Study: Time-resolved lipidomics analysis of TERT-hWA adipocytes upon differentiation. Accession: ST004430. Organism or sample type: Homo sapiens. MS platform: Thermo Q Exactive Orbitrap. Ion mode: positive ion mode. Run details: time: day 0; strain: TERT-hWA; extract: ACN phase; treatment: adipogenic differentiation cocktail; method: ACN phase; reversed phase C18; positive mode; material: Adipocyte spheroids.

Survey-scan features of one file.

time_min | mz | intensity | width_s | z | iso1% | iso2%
11.67 | 752.5601 | 1.5e5 | 21 | 1 | 52 | -
11.67 | 738.6244 | 7.2e4 | 11 | - | - | -
11.67 | 346.0322 | 4.3e4 | 67 | - | - | -
11.67 | 431.2386 | 3.5e4 | 16 | - | - | -
11.72 | 366.2641 | 3.8e4 | 29 | - | - | -
11.72 | 404.2647 | 3.4e4 | 19 | - | - | -
11.85 | 326.2542 | 4.0e4 | 27 | - | - | -
11.85 | 271.1898 | 3.8e4 | 19 | - | - | -
11.85 | 538.8004 | 3.2e4 | 24 | - | - | -
11.90 | 1096.0469 | 1.5e5 | 11 | 1 | 89 | -
11.90 | 596.6097 | 9.1e4 | 16 | - | - | -
11.90 | 949.7947 | 8.7e4 | 13 | - | - | -
11.90 | 562.5168 | 8.2e4 | 11 | - | - | -
11.90 | 974.8153 | 4.0e4 | 38 | - | - | -
11.94 | 422.3850 | 4.3e4 | 56 | - | - | -
11.99 | 532.5310 | 7.8e4 | 19 | - | - | -
11.99 | 777.8129 | 4.7e4 | 22 | - | - | -
11.99 | 326.2689 | 3.7e4 | 19 | - | - | -
12.03 | 712.2350 | 1.6e5 | 13 | 1 | 67 | -
12.03 | 728.5599 | 7.1e4 | 37 | - | - | -
12.03 | 886.7694 | 4.5e4 | 91 | - | - | -
12.03 | 276.8786 | 4.0e4 | 30 | - | - | -
12.03 | 335.1748 | 3.7e4 | 24 | - | - | -
12.08 | 574.5181 | 1.1e5 | 11 | - | - | -
12.08 | 552.5362 | 9.1e4 | 11 | - | - | -
12.12 | 340.9300 | 4.4e4 | 48 | - | - | -
12.12 | 770.6062 | 3.6e4 | 19 | - | - | -
12.17 | 744.5911 | 1.4e5 | 37 | 1 | 45 | -
12.17 | 733.6229 | 9.8e4 | 29 | 1 | 52 | -
12.17 | 724.5269 | 7.9e4 | 13 | - | - | -
12.17 | 474.4890 | 6.7e4 | 19 | - | - | -
12.17 | 541.4513 | 4.6e4 | 104 | - | - | -
12.21 | 796.5250 | 1.1e5 | 16 | 1 | 46 | -
12.21 | 373.1396 | 4.7e4 | 235 | - | - | -
12.21 | 352.2336 | 4.7e4 | 232 | - | - | -
12.21 | 360.2375 | 3.5e4 | 21 | - | - | -
12.26 | 724.4899 | 1.1e5 | 11 | - | - | -
12.26 | 462.1470 | 8.9e4 | 172 | - | - | -
12.26 | 717.3879 | 7.1e4 | 11 | - | - | -
12.26 | 719.5788 | 5.4e4 | 29 | - | - | -
12.30 | 420.2602 | 4.2e4 | 56 | - | - | -
12.30 | 381.3413 | 3.9e4 | 16 | - | - | -
12.30 | 470.8129 | 3.5e4 | 13 | - | - | -
12.34 | 641.5129 | 1.1e5 | 13 | - | - | -
12.34 | 636.5575 | 7.5e4 | 16 | - | - | -
12.34 | 444.2873 | 3.9e4 | 32 | - | - | -
12.34 | 320.2437 | 3.8e4 | 27 | - | - | -
12.34 | 294.2644 | 3.7e4 | 13 | - | - | -
12.34 | 409.2341 | 3.6e4 | 40 | - | - | -
12.39 | 421.8892 | 3.4e4 | 19 | - | - | -
12.43 | 718.5752 | 1.1e5 | 45 | - | - | -
12.43 | 772.6225 | 4.5e4 | 37 | - | - | -
12.43 | 328.2484 | 3.5e4 | 64 | - | - | -
12.48 | 796.5849 | 1.2e5 | 24 | 1 | 51 | -
12.48 | 776.8062 | 4.5e4 | 38 | - | - | -
12.48 | 326.2690 | 3.8e4 | 43 | - | - | -
12.48 | 408.3112 | 3.6e4 | 16 | - | - | -
12.48 | 332.9995 | 3.5e4 | 45 | - | - | -
12.52 | 838.6333 | 8.3e4 | 40 | 1 | 56 | -
12.52 | 797.6251 | 4.6e4 | 21 | - | - | -
12.52 | 803.5448 | 4.3e4 | 32 | - | - | -
12.57 | 415.1860 | 4.2e4 | 45 | - | - | -
12.61 | 772.5854 | 5.7e4 | 13 | - | - | -
12.61 | 408.9182 | 4.0e4 | 126 | - | - | -
12.61 | 422.3851 | 3.4e4 | 21 | - | - | -
12.65 | 796.6220 | 7.5e4 | 43 | - | - | -
12.65 | 281.1364 | 4.1e4 | 70 | - | - | -
12.65 | 322.2956 | 3.9e4 | 78 | - | - | -
12.65 | 261.1313 | 3.4e4 | 24 | - | - | -
12.70 | 495.8344 | 3.9e4 | 16 | - | - | -
12.70 | 468.8158 | 3.7e4 | 16 | - | - | -
12.74 | 536.8036 | 4.4e4 | 147 | - | - | -
12.74 | 360.3112 | 4.0e4 | 59 | - | - | -
12.79 | 720.5908 | 1.6e5 | 48 | 1 | 45 | -
12.79 | 610.5408 | 7.9e4 | 14 | - | - | -
12.79 | 820.7792 | 4.2e4 | 21 | - | - | -
12.79 | 698.7925 | 3.7e4 | 88 | - | - | -
12.84 | 754.5769 | 4.7e4 | 11 | - | - | -
12.84 | 305.2447 | 4.1e4 | 80 | - | - | -
12.84 | 538.8010 | 4.0e4 | 16 | - | - | -
12.84 | 427.2463 | 3.8e4 | 19 | - | - | -
12.84 | 335.1748 | 3.7e4 | 30 | - | - | -
12.84 | 294.2643 | 3.6e4 | 27 | - | - | -
12.88 | 588.5339 | 1.0e5 | 11 | - | - | -
12.88 | 566.5519 | 8.1e4 | 13 | - | - | -
12.88 | 790.5337 | 7.8e4 | 13 | - | - | -
12.88 | 320.2436 | 4.0e4 | 27 | - | - | -
12.92 | 716.5587 | 4.2e4 | 11 | - | - | -
12.92 | 276.1809 | 4.1e4 | 54 | - | - | -
12.97 | 878.5869 | 7.0e4 | 37 | - | - | -
12.97 | 273.1390 | 4.5e4 | 91 | - | - | -
12.97 | 377.3268 | 4.3e4 | 115 | - | - | -
13.02 | 488.5043 | 8.1e4 | 21 | - | - | -
13.02 | 480.1586 | 3.4e4 | 38 | - | - | -
13.06 | 788.6927 | 3.6e4 | 19 | - | - | -
13.10 | 759.6384 | 1.4e5 | 37 | 1 | 44 | -
13.10 | 492.4420 | 6.1e4 | 11 | - | - | -
13.15 | 780.5913 | 1.3e5 | 16 | 1 | 47 | -
13.15 | 785.6537 | 1.2e5 | 40 | 1 | 56 | -
13.15 | 419.3522 | 1.0e5 | 16 | - | - | -
